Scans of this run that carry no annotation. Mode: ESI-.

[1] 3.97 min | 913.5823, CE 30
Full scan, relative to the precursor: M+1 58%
low [≤ 5 %]: 648.3484; 278.3491. mid [5–30 %]: 605.3864; 277.1804. high [> 30 %]: 913.5826; 257.1536.

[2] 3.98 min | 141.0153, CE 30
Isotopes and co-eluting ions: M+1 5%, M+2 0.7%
high [> 30 %]: 139.1513; 129.9489; 127.1172; 119.0543; 117.9114; 114.0612; 113.0882; 112.9313; 111.0547; 111.0125; 106.0029; 99.9805; 90.0746; 84.0155; 80.0317; 78.1007.

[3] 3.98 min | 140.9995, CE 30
high [> 30 %]: 138.8309; 130.3363.

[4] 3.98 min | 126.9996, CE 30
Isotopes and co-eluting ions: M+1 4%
high [> 30 %]: 93.7100; 76.3444.

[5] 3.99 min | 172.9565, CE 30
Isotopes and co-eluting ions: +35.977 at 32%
mid [5–30 %]: 172.9564. high [> 30 %]: 154.9458.

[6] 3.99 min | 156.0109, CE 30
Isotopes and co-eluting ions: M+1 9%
low [≤ 5 %]: 79.9795. high [> 30 %]: 156.0108; 92.0490.

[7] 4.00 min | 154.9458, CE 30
low [≤ 5 %]: 72.9917. high [> 30 %]: 154.9457.

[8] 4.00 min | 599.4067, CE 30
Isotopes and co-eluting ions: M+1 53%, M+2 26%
high [> 30 %]: 217.0946; 203.0811; 121.2373; 70.1790.

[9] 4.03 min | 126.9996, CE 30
high [> 30 %]: 97.6125; 80.5315; 80.3297; 77.3279.

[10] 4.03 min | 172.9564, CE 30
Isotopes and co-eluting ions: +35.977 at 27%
mid [5–30 %]: 172.9564. high [> 30 %]: 154.9457.

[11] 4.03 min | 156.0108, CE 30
low [≤ 5 %]: 79.9795. high [> 30 %]: 156.0109; 92.0489.

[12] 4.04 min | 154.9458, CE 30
low [≤ 5 %]: 70.9383. high [> 30 %]: 154.9458.

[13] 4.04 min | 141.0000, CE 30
high [> 30 %]: 138.5328; 129.9296; 98.9545.

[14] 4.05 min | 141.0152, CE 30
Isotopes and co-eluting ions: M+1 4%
high [> 30 %]: 85.9365; 70.0505.

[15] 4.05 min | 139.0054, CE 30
mid [5–30 %]: 139.0052. high [> 30 %]: 96.9585.

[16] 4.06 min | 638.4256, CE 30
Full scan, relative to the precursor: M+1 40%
high [> 30 %]: 532.8470; 464.7683; 358.3610; 334.0601; 182.1862; 128.0005.

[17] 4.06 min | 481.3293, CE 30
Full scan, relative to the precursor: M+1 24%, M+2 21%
mid [5–30 %]: 419.4191; 345.0070; 200.0311. high [> 30 %]: 391.2330.

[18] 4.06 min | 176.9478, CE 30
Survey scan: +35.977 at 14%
mid [5–30 %]: 176.9480; 158.9376. high [> 30 %]: 156.9414.

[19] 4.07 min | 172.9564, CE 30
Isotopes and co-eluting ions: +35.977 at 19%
mid [5–30 %]: 172.9564. high [> 30 %]: 154.9457.

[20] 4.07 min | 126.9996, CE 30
high [> 30 %]: 96.6884; 73.5177.

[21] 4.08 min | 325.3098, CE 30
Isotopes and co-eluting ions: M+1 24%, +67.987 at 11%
low [≤ 5 %]: 325.2211. mid [5–30 %]: 325.1843. high [> 30 %]: 325.3098.

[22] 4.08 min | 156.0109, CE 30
low [≤ 5 %]: 79.9794. high [> 30 %]: 156.0109; 92.0489.

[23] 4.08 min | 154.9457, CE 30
low [≤ 5 %]: 94.0269; 93.9008. high [> 30 %]: 154.9458.

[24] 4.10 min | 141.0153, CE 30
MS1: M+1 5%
high [> 30 %]: 112.0762; 111.0749; 104.1246; 104.0727; 98.9535; 98.0637; 94.0752; 89.0658; 86.1052; 85.0788; 84.1064; 81.9957; 81.9661; 75.8854; 74.9000; 73.8793; 70.0161.

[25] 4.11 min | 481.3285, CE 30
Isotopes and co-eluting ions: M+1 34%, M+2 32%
high [> 30 %]: 391.2299; 328.3932; 191.8732; 153.1674.

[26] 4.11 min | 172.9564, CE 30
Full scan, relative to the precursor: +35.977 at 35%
mid [5–30 %]: 172.9563. high [> 30 %]: 154.9457.

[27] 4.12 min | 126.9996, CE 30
high [> 30 %]: 123.0797; 109.9143; 98.1294.

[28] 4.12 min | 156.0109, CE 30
high [> 30 %]: 156.0109; 92.0490.

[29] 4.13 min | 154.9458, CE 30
low [≤ 5 %]: 72.9915. high [> 30 %]: 154.9458.

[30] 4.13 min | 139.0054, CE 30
mid [5–30 %]: 139.0054. high [> 30 %]: 96.9585.

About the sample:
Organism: Homo sapiens
Mass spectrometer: Thermo Q Exactive Plus Orbitrap
Run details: material: jejunum lumen supernatant; method: CSH, negative mode; time: time point 13; factor: Time point 13
Data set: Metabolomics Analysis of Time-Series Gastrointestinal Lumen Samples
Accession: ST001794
